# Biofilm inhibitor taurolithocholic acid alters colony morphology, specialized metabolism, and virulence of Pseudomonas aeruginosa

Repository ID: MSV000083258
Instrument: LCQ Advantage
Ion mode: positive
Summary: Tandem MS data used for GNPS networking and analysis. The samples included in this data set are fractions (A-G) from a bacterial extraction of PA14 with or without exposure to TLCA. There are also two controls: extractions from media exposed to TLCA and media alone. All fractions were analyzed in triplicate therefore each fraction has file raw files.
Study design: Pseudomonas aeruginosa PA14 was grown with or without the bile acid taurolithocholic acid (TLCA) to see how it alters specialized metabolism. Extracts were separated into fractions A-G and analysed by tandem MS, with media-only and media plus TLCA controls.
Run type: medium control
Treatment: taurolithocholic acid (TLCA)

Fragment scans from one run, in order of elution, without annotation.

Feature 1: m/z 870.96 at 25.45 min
869.27 100
852.32 39
848.26 66
838.28 10
835.03 7
781.13 14
769.05 13
758.78 14
758.10 42
746.29 11
738.36 28
714.29 12
637.25 17
628.14 24
502.37 7
496.85 7
490.62 29
400.42 18

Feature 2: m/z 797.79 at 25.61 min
797.91 100
787.19 19
781.88 78
779.77 17
778.99 59
770.65 58
767.56 36
743.33 20
715.23 52
704.47 80
685.42 21
650.78 32
648.86 37
608.65 63
593.92 24
547.14 56
481.34 31
432.84 21

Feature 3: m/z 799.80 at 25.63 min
799.79 72
787.36 69
783.57 35
781.07 55
775.96 37
770.60 42
768.23 47
753.24 43
728.80 48
726.06 33
691.69 26
691.02 86
675.29 88
665.17 100
654.90 86
500.46 35
414.20 32
394.05 50

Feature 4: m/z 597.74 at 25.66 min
592.21 22
578.97 37
573.67 52
568.41 22
541.28 72
532.97 21
485.40 22
484.56 93
481.34 24
466.76 40
362.19 20
354.69 27
353.98 19
313.51 21
307.39 17
305.63 100
249.57 16
242.70 17

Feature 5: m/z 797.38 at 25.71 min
797.22 71
795.34 44
779.17 38
759.99 23
731.85 32
718.59 90
684.61 67
674.07 59
671.22 19
670.60 60
657.03 15
656.27 16
655.12 40
631.86 100
568.30 45
517.44 30
409.15 30
348.03 39

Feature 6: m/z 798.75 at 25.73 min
797.15 70
781.18 48
771.82 51
769.45 36
762.26 92
753.52 38
739.46 73
719.67 64
670.99 72
657.04 36
648.00 46
641.12 100
551.75 32
530.73 23
520.75 41
518.10 50
506.65 26
370.73 20

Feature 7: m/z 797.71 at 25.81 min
797.74 100
783.70 83
778.86 80
776.51 17
752.38 29
714.22 74
701.29 64
685.08 58
666.40 60
664.06 38
657.59 44
640.38 77
629.78 19
619.18 77
587.73 23
554.49 97
498.95 29
494.91 30

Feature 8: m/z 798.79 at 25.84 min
798.42 100
797.15 10
789.92 24
786.63 19
782.89 21
770.97 30
766.36 13
731.49 58
710.88 8
698.26 6
695.18 7
692.93 13
657.43 11
630.33 43
624.08 19
583.08 8
569.33 7
501.70 11

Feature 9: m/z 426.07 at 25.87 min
426.10 100
416.97 35
410.82 36
399.67 27
397.97 8
393.67 15
388.78 23
386.18 62
384.64 62
367.44 44
327.80 17
314.97 29
310.59 90
308.90 27
284.11 17
278.43 49
219.75 35
181.95 17

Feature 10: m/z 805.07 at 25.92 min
805.29 6
788.13 4
787.29 2
736.99 3
720.27 9
659.19 8
609.19 2
607.54 8
524.89 7
507.57 2
492.99 2
492.10 5
489.42 5
488.55 5
414.07 94
413.04 100
283.65 2
274.56 2

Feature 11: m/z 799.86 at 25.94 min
788.82 31
781.29 29
776.12 32
767.91 37
756.56 59
754.83 30
753.61 25
744.92 20
731.92 56
715.25 19
714.08 28
687.35 25
649.91 25
596.25 100
582.20 42
477.21 22
366.08 46
303.91 23

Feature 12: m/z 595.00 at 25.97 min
595.17 100
593.23 14
586.60 29
585.46 8
578.62 14
577.15 6
566.46 10
541.68 9
493.23 35
482.91 5
446.39 18
421.28 11
415.08 22
373.15 17
354.65 13
322.73 7
310.80 6
250.97 5

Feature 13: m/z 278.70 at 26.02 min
278.99 6
264.21 43
260.81 20
254.75 39
232.94 3
204.56 56
203.95 31
199.84 13
193.04 5
189.12 5
166.74 100
165.66 4
148.79 56

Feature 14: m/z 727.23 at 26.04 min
727.17 100
709.18 3
702.65 3
691.05 5
688.77 3
647.98 5
646.50 4
638.84 3
619.29 5
615.11 21
613.97 4
545.02 4
530.69 5
503.14 3
459.42 3
453.32 3
419.77 5
262.04 3

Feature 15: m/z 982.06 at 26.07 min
982.30 96
950.40 15
944.35 22
921.20 15
903.09 19
865.82 22
819.81 17
818.87 23
777.96 100
726.96 51
584.18 20
497.96 34

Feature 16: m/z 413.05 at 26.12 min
413.01 100
332.66 1
302.87 1
301.81 1
300.91 13

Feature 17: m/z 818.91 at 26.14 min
804.63 32
802.20 75
787.76 71
785.66 80
783.11 33
772.69 82
742.86 47
720.40 100
707.06 65
691.11 55
687.08 43
660.06 35
654.81 50
520.22 43
477.86 94
476.83 89
446.57 78
338.96 40

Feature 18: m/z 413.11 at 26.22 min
412.99 100
393.82 1
363.88 1
301.84 1
300.93 11
300.07 1

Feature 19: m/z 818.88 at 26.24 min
818.77 59
801.39 99
785.81 72
773.06 58
759.86 59
754.74 56
745.78 38
706.99 40
699.72 60
658.11 41
637.88 43
636.67 100
628.78 45
605.74 53
527.51 35
512.21 41
442.97 38
269.70 35

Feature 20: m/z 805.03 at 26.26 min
805.15 3
803.26 2
789.08 3
781.43 2
775.08 3
773.37 4
767.18 1
758.30 1
693.14 3
673.44 3
625.98 2
561.66 3
517.02 2
420.59 4
419.65 2
414.04 100
412.99 86
333.27 4

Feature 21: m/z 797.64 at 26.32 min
789.33 20
779.29 97
772.30 41
765.96 24
751.91 31
731.33 33
698.51 60
680.42 62
637.35 39
557.37 42
556.11 100
543.38 36
511.33 19
458.96 40
438.68 25
407.05 44
387.81 46
285.25 34

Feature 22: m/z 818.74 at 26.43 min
817.24 100
780.36 17
773.02 21
772.37 43
761.33 11
760.57 14
722.89 12
719.26 11
706.00 77
689.80 15
660.81 17
657.55 15
652.92 20
650.86 13
613.72 36
477.62 10
458.91 21
272.69 12

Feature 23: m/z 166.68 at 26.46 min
166.51 65
164.28 2
162.94 3
152.45 100
150.94 6
148.89 33
147.96 1
139.08 8
138.08 3
136.46 2
134.62 79
132.87 1
120.70 5
119.89 60
104.79 5
74.96 3

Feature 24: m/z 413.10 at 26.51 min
413.01 100
366.89 1
301.86 1
300.93 10

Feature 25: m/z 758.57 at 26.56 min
758.37 37
734.10 8
723.14 7
689.64 8
647.20 17
642.08 6
610.53 12
571.50 17
502.68 17
428.35 10
372.75 6
359.59 7
358.36 18
344.62 7
298.57 100
297.76 7
282.51 10
280.95 9

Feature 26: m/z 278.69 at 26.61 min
278.81 32
264.16 15
260.83 22
259.67 46
246.80 4
238.28 6
235.89 4
232.86 4
204.71 50
190.88 20
178.88 31
170.65 28
166.70 100
162.81 10
148.86 99
142.59 20
92.86 11

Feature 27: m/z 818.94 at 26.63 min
818.76 38
815.05 32
782.59 30
773.32 37
772.14 80
760.55 35
700.39 75
698.35 52
686.27 24
648.59 36
639.70 36
635.82 36
580.60 26
497.72 32
490.74 31
489.82 69
464.22 100
257.89 29

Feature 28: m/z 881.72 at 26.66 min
881.46 48
873.42 35
863.41 18
849.92 29
844.52 24
789.52 20
767.09 23
707.04 80
623.03 18
523.34 69
520.40 20
508.59 39
490.82 100
397.37 33
366.39 26
352.37 28
334.61 19
316.91 24

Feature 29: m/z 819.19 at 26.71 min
819.53 35
817.27 36
803.55 76
800.58 49
782.24 56
773.09 100
772.15 95
769.34 31
745.98 45
741.46 38
672.82 59
661.59 45
623.15 52
576.84 36
534.72 64
520.60 41
516.94 63
427.81 37

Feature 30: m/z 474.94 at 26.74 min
474.89 21
394.36 40
393.50 8
380.38 59
379.68 23
378.35 11
366.43 67
365.74 17
362.76 31
352.40 100
351.77 37
350.98 10
350.14 6
348.80 20
348.10 11
334.55 75
333.57 9
316.89 9

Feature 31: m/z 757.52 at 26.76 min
757.34 100
742.62 10
738.69 18
729.98 15
728.21 8
725.09 30
722.29 10
720.79 7
686.92 8
654.04 25
647.59 9
646.35 17
635.68 20
630.95 9
516.06 8
460.89 9
414.69 9
280.60 7

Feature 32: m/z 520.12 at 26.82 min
512.20 30
503.57 37
502.07 23
497.09 26
491.74 17
489.36 25
486.89 51
486.04 100
472.99 24
470.39 17
455.00 48
424.99 16
415.66 16
385.84 18
346.76 17
338.42 30
299.52 24
281.90 49

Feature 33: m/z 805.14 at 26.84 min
805.29 13
803.62 9
787.26 19
785.92 5
783.25 3
772.01 5
769.20 20
763.33 8
701.97 8
693.03 9
673.36 9
639.08 10
609.15 8
519.13 4
497.26 5
430.17 5
414.04 82
413.08 100

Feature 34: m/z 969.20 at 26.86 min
969.58 100
967.57 16
951.33 7
941.39 27
915.38 3
901.26 18
811.97 3
772.27 8
735.19 35
715.17 19
667.09 3
639.22 4
608.12 6
607.40 3
602.20 3
580.16 4
537.91 6
489.09 16

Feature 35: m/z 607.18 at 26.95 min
607.09 63
598.94 16
579.84 40
577.53 11
570.92 26
569.30 11
550.61 15
549.99 100
494.98 13
494.14 14
491.45 12
490.47 17
475.44 18
463.87 30
426.02 70
399.59 10
350.76 10
185.82 15

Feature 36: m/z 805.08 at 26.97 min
804.91 4
803.11 3
787.52 9
757.79 2
714.11 2
694.83 6
692.99 3
690.16 2
661.89 4
620.13 4
608.48 3
519.68 2
417.47 3
413.99 100
413.09 95
412.47 11
408.42 2
283.04 2

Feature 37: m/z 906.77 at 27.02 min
905.22 10
502.63 2
460.45 5
459.63 5
429.80 6
428.76 100
386.47 4
372.42 10
359.51 5
358.35 32
356.12 7
354.82 30
340.85 6
324.96 4
298.32 6
284.61 4
281.05 3
266.69 4

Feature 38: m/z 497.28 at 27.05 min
497.00 100
488.90 42
487.97 39
479.55 40
470.88 57
470.18 40
460.62 39
422.97 54
418.46 44
416.27 41
401.56 53
396.56 40
394.53 43
368.61 40
301.96 41
295.31 43
272.71 57
144.04 45

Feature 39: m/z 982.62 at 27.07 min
982.53 100
965.76 18
951.57 9
947.31 9
945.99 8
879.12 7
862.11 22
787.63 12
767.36 15
754.25 13
699.04 37
594.30 12
586.62 14
577.36 10
552.96 10
550.15 18
534.60 10
510.07 17

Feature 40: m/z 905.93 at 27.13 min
906.30 6
904.31 13
887.45 3
715.20 3
502.29 3
460.44 6
446.37 3
428.74 100
386.45 4
372.32 11
358.34 53
356.71 4
354.84 38
342.29 6
340.64 6
324.98 10
298.50 5
284.73 4

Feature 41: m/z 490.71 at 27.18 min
476.46 11
472.83 16
472.08 40
433.72 15
427.57 8
417.71 13
409.93 35
392.95 24
378.79 100
370.22 10
367.72 8
363.13 12
350.48 11
312.41 10
284.26 10
280.28 8
266.67 80
248.60 8

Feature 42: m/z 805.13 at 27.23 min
805.37 14
777.02 2
759.52 4
748.84 3
684.21 3
608.53 5
593.37 1
591.65 2
590.90 6
580.63 3
507.94 3
427.82 2
414.03 68
413.00 100
378.23 2
352.77 2
341.56 2
300.86 3

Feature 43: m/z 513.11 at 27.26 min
513.07 100
503.08 12
501.95 28
495.04 84
494.14 12
490.97 21
480.61 20
479.53 16
478.63 50
464.94 11
450.87 11
443.39 17
412.66 17
400.75 18
376.55 10
354.80 11
326.73 42
198.19 13

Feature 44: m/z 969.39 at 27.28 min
969.62 100
967.51 12
951.25 3
941.32 12
925.53 3
901.29 11
898.29 2
773.74 2
772.42 3
735.21 27
732.31 2
715.25 7
698.12 2
608.03 5
602.09 2
550.01 3
538.15 5
489.04 7

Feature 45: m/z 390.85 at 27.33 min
381.25 1
278.67 71
277.80 2
260.36 23
259.41 1
258.17 2
180.57 4
166.63 42
162.70 2
148.89 100
112.55 5

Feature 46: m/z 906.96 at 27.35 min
905.17 4
460.42 5
429.81 24
428.77 100
386.56 7
372.40 11
359.54 6
358.43 35
356.83 4
355.89 5
354.77 35
342.14 5
340.87 9
324.96 6
312.62 4
298.66 10
284.65 4
280.95 4

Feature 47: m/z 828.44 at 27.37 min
828.30 100
819.35 26
811.35 13
801.08 26
800.28 11
795.99 23
789.95 20
784.69 94
763.14 23
741.99 23
721.01 40
715.02 20
685.26 46
646.76 25
482.79 23
432.19 45
396.58 17
350.48 16

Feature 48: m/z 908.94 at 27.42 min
907.08 19
504.80 13
430.77 100
429.79 72
428.76 98
386.44 13
374.32 14
372.51 18
360.35 42
359.45 47
358.56 54
357.80 29
356.76 30
355.91 22
354.77 55
326.18 12
324.99 14
298.54 33

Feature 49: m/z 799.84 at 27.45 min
799.60 100
786.06 34
780.92 54
769.36 65
766.96 64
742.71 78
716.77 38
711.05 49
707.21 31
704.76 42
688.08 51
597.03 40
576.93 57
546.73 46
438.59 76
436.66 48
409.09 36
369.38 88

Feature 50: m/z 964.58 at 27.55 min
964.58 100
947.34 10
929.53 6
928.67 22
927.46 11
911.57 7
893.43 7
819.38 6
799.41 6
783.43 7
781.52 5
645.28 16
635.30 23
627.31 9
617.27 37
535.20 6
505.25 5
369.14 6

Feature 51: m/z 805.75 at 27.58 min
799.68 5
788.08 8
786.92 8
759.11 100
749.15 5
745.17 4
701.18 5
678.93 4
638.01 6
591.62 10
522.77 5
506.57 8
491.85 12
474.96 8
415.02 16
414.03 66
413.05 33
301.94 4

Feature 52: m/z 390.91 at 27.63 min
375.05 1
278.65 89
277.50 1
260.42 27
180.54 7
166.63 54
162.94 6
148.93 100
112.61 3

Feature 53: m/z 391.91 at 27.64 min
279.72 2
278.67 79
277.66 3
260.35 18
259.00 2
180.65 5
166.68 56
162.89 3
148.90 100
148.27 1
112.53 4

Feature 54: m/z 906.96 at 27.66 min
502.59 7
460.32 5
429.76 26
428.70 100
386.61 7
372.56 11
359.46 7
358.45 48
357.08 4
355.72 6
354.79 32
342.55 5
340.96 9
325.17 10
298.45 7
284.58 7
280.92 4
268.39 4

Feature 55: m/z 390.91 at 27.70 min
278.65 69
277.53 2
260.40 26
180.77 5
166.63 40
162.91 3
149.84 2
148.88 100
112.69 2

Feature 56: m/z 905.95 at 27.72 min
502.70 4
460.46 9
428.73 100
385.99 3
372.50 11
358.37 43
357.41 2
356.69 5
354.79 28
344.39 2
342.32 4
340.72 2
325.01 10
312.54 6
298.43 5
284.46 5
282.64 3
280.87 3

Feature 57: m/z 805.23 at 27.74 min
805.40 14
787.02 41
772.81 6
768.99 4
758.77 18
746.41 7
702.85 3
691.57 5
609.46 13
608.42 4
604.83 4
590.91 5
572.91 5
475.06 4
458.57 5
447.09 7
414.02 100
413.00 83

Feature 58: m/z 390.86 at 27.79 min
278.67 65
277.92 5
260.41 16
259.50 3
180.60 5
166.65 53
163.08 4
148.91 100
112.87 1
112.26 3

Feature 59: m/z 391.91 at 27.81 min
279.63 3
278.70 66
278.03 2
260.38 24
259.43 2
258.68 1
194.94 1
180.77 4
166.64 53
165.45 1
162.90 2
148.89 100
148.24 1
112.59 3

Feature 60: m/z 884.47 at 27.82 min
884.54 29
867.09 12
865.40 40
864.67 15
848.21 12
837.36 11
812.08 11
738.91 15
571.97 13
525.47 32
524.32 100
523.33 37
518.77 11
509.98 50
492.80 70
412.35 18
381.91 13
268.68 29

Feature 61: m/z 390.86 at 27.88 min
278.66 82
260.51 13
259.86 10
180.58 3
166.69 52
166.07 3
162.96 3
148.92 100
112.55 4

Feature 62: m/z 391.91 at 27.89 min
390.15 1
279.75 4
278.65 96
277.23 2
261.21 2
260.41 33
259.37 4
258.24 1
180.64 3
166.67 55
163.58 2
162.86 3
149.93 1
148.90 100
112.67 2
111.87 1

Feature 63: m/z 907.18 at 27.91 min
905.44 4
502.56 4
460.43 3
429.82 25
428.74 100
386.64 3
385.85 3
372.42 11
359.40 5
358.46 45
357.46 5
355.80 4
354.75 35
342.46 8
340.98 5
324.95 8
298.57 8
284.64 6

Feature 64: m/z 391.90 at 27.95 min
279.61 3
278.69 80
277.99 7
260.30 26
259.20 1
180.56 9
167.59 1
166.64 48
165.91 1
163.03 6
149.72 3
148.89 100
112.52 6

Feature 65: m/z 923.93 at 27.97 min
922.33 100
905.57 26
904.87 33
890.61 21
888.54 23
887.41 52
870.10 25
869.30 28
810.33 28
791.86 23
768.29 20
667.14 42
649.26 24
639.68 26
631.12 45
593.29 21
589.32 23
503.53 28

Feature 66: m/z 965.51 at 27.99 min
965.54 62
963.56 100
947.37 6
929.51 4
927.70 6
912.15 3
911.46 8
893.63 5
801.33 5
799.42 4
645.23 13
635.31 9
627.22 8
617.29 15
525.30 3
515.15 3
512.33 3
350.94 4

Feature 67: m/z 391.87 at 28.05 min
279.53 2
278.66 79
277.81 4
260.38 22
259.56 2
258.62 1
180.52 5
167.67 1
166.67 45
166.00 1
162.89 3
149.82 2
148.92 100
148.16 2
112.58 3

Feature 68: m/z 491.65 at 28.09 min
472.71 18
468.44 6
411.49 14
410.32 28
409.54 18
397.28 8
396.09 6
394.65 7
381.85 7
379.80 8
378.70 100
354.91 5
350.61 7
298.36 9
283.18 5
267.76 4
266.59 49
248.65 5

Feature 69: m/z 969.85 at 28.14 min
969.67 100
951.25 2
942.40 1
941.41 5
925.50 2
901.13 1
849.16 1
784.27 2
772.25 1
754.07 1
735.20 15
715.30 4
608.08 2
601.96 1
580.07 1
550.07 1
538.22 1
495.02 1

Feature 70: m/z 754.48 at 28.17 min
754.19 100
738.33 16
736.27 7
717.75 3
698.70 37
636.16 15
613.56 5
599.22 16
595.70 14
516.99 17
493.09 5

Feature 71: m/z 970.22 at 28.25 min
942.41 45
941.26 58
926.40 37
882.69 23
785.32 30
772.33 53
736.25 100
735.41 94
734.68 34
716.22 54
715.21 76
614.01 22
608.17 27
581.11 23
580.21 20
539.19 40
489.77 21
489.00 45

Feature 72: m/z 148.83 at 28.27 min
148.86 32
146.73 4
136.80 3
134.41 31
129.64 9
116.50 100
114.74 2
104.69 2
100.74 2
73.81 5

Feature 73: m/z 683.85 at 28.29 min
670.13 10
665.36 8
650.87 8
636.13 7
628.90 14
627.40 7
572.30 10
557.47 20
495.38 14
486.92 15
434.93 9
428.78 100
412.76 8
371.91 13
358.55 15
354.78 20
340.98 12
207.07 9

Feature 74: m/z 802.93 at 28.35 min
802.75 100
774.88 45
773.50 58
760.16 20
757.42 52
729.01 31
728.11 30
723.79 55
718.04 42
715.10 27
688.98 24
682.95 23
675.84 17
593.24 21
590.81 60
505.13 17
502.82 45
416.84 33
